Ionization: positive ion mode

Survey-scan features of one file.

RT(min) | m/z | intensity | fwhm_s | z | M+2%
0.73 | 151.037 | 1.5e2 | 4 | - | -
0.73 | 524.871 | 1.2e2 | 3 | - | -
0.73 | 526.866 | 1.1e2 | 3 | - | -
0.73 | 270.938 | 1.0e2 | 4 | - | -
0.73 | 525.871 | 9.7e1 | 3 | - | -
0.76 | 320.849 | 1.2e3 | 2 | - | -
0.77 | 404.807 | 2.0e2 | 2 | - | -
0.78 | 526.723 | 2.8e2 | 2 | - | -
0.78 | 274.863 | 2.6e2 | 2 | - | -
0.78 | 442.769 | 2.2e2 | 2 | - | -
0.78 | 374.787 | 1.6e2 | 3 | - | -
0.79 | 542.692 | 9.5e2 | 3 | - | -
0.79 | 292.834 | 9.5e2 | 3 | - | -
0.79 | 458.740 | 7.6e2 | 3 | - | -
0.79 | 544.689 | 5.1e2 | 3 | - | -
0.79 | 634.603 | 2.3e2 | 3 | - | -
0.79 | 628.645 | 9.7e1 | 2 | - | -
0.79 | 290.832 | 2.8e3 | 3 | - | -
0.79 | 122.925 | 1.1e3 | 4 | - | -
0.79 | 208.880 | 5.5e2 | 3 | - | -
0.79 | 632.602 | 3.5e2 | 2 | - | -
0.79 | 548.658 | 2.5e2 | 2 | - | -
0.79 | 718.560 | 2.3e2 | 4 | - | -
0.79 | 124.926 | 2.2e2 | 3 | - | -
0.80 | 214.846 | 2.0e2 | 2 | - | -
0.81 | 114.898 | 3.3e2 | 2 | - | -
0.83 | 104.105 | 6.2e2 | 3 | - | -
0.83 | 185.030 | 4.5e2 | 2 | - | -
0.83 | 171.016 | 1.3e2 | 2 | - | -
0.84 | 174.894 | 2.4e2 | 5 | - | -
0.84 | 446.734 | 2.3e2 | 2 | - | -
0.84 | 310.817 | 1.8e2 | 5 | - | -
0.84 | 582.649 | 1.2e2 | 3 | - | -
0.84 | 296.057 | 1.1e2 | 2 | - | -
0.84 | 105.115 | 1.1e2 | 3 | - | -
0.85 | 186.015 | 2.4e2 | 2 | - | -
0.85 | 258.101 | 1.8e2 | 2 | - | -
0.85 | 102.059 | 1.7e2 | 3 | - | -
0.86 | 104.074 | 2.2e2 | 3 | - | -
0.87 | 148.059 | 5.8e2 | 8 | 1 | -
